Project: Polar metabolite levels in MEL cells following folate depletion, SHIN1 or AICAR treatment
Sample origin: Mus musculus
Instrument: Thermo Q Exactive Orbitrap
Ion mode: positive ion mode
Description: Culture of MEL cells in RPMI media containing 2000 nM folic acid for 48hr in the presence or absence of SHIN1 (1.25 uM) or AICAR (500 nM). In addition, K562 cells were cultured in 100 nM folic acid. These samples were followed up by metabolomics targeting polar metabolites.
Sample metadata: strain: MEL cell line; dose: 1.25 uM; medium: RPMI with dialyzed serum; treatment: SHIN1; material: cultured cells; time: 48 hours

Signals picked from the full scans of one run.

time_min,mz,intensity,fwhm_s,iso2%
18.06,736.750,4.0e5,17,-
18.06,754.785,4.0e5,14,-
18.06,715.799,3.7e5,13,-
18.06,780.713,3.4e5,16,-
18.06,536.844,2.9e5,4,-
18.06,146.932,2.8e5,7,-
18.06,776.767,2.6e5,16,-
18.06,735.808,2.3e5,10,-
18.06,474.843,2.2e5,7,-
18.06,432.851,2.1e5,10,-
18.09,568.785,1.9e6,14,-
18.09,440.839,1.9e6,14,-
18.09,502.839,1.4e6,13,-
18.09,564.840,9.3e5,16,-
18.09,630.785,8.7e5,13,-
18.09,692.785,8.3e5,13,-
18.09,436.841,7.3e5,11,-
18.09,648.821,7.1e5,14,-
18.09,732.804,5.8e5,13,-
18.09,816.787,4.4e5,11,-
18.09,838.766,4.0e5,13,-
18.09,798.750,3.9e5,14,-
18.09,714.740,3.1e5,14,-
18.09,659.812,2.3e5,6,-
18.09,578.834,2.2e5,11,-
18.09,358.853,5.1e5,13,-
18.11,524.821,1.2e6,13,-
18.11,608.803,9.8e5,14,-
18.11,670.804,8.9e5,14,-
18.11,398.846,4.7e5,13,-
18.11,374.867,4.5e5,12,-
18.11,712.794,2.2e5,7,-
18.13,312.892,1.7e6,13,-
18.13,224.913,1.7e6,16,-
18.13,480.857,1.4e6,13,-
18.13,396.874,1.0e6,13,-
18.13,542.858,1.0e6,14,-
18.13,586.821,9.3e5,14,-
18.13,330.877,8.3e5,14,-
18.13,708.759,4.7e5,10,-
18.13,690.722,3.8e5,10,-
18.13,252.896,2.6e5,14,-
18.13,464.819,2.5e5,14,-
18.13,626.839,2.4e5,16,-
18.13,854.741,2.3e5,6,-
18.16,252.890,1.7e6,14,-
18.16,268.902,1.4e6,14,-
18.16,584.759,8.9e5,10,-
18.16,228.910,7.4e5,14,-
18.16,562.777,5.2e5,10,-
18.16,646.759,4.8e5,9,-
18.16,624.776,4.8e5,10,-
18.16,602.796,4.8e5,10,-
18.16,686.777,4.5e5,11,-
18.16,664.795,4.1e5,11,-
18.16,730.742,4.0e5,9,-
18.16,624.750,4.0e5,10,-
18.16,668.742,3.8e5,9,-
18.16,748.776,3.6e5,11,-
18.16,770.759,3.3e5,9,-
18.16,346.851,2.4e5,11,-
18.16,540.795,5.9e5,10,-
18.18,478.795,2.0e6,10,15
18.18,434.831,1.2e6,10,-
18.18,518.787,9.3e5,10,-
18.18,456.813,9.0e5,11,-
18.18,496.831,8.0e5,10,-
18.18,558.831,7.4e5,10,-
18.18,518.813,6.7e5,10,14
18.18,251.895,5.7e5,10,-
18.18,580.814,5.3e5,11,-
18.18,600.733,5.1e5,10,-
18.18,357.859,3.2e5,11,-
18.18,578.751,2.8e5,11,-
18.18,724.733,2.3e5,10,-
18.18,746.717,2.3e5,9,-
18.18,128.915,2.2e5,6,-
18.21,640.751,3.1e5,9,-
18.21,662.733,2.9e5,9,-
18.21,702.752,2.6e5,10,-
18.21,684.715,2.2e5,10,-
18.21,534.761,4.9e5,9,22
18.23,494.769,1.0e6,10,-
18.23,412.848,6.8e5,11,-
18.23,472.787,6.5e5,10,24
18.23,284.876,5.2e5,12,-
18.23,430.795,3.4e5,10,-
18.23,556.769,3.3e5,10,-
18.23,618.769,3.2e5,10,-
18.23,352.846,3.2e5,11,-
18.23,680.769,3.2e5,10,-
18.23,678.707,2.2e5,7,-
18.25,366.822,1.6e6,10,-
18.25,428.797,1.5e6,9,-
18.25,328.866,1.0e6,13,-
18.25,450.805,8.0e5,10,-
18.25,510.743,7.5e5,10,35
18.25,512.805,6.0e5,10,18
18.25,574.806,5.1e5,11,-
18.25,244.884,5.0e5,13,-
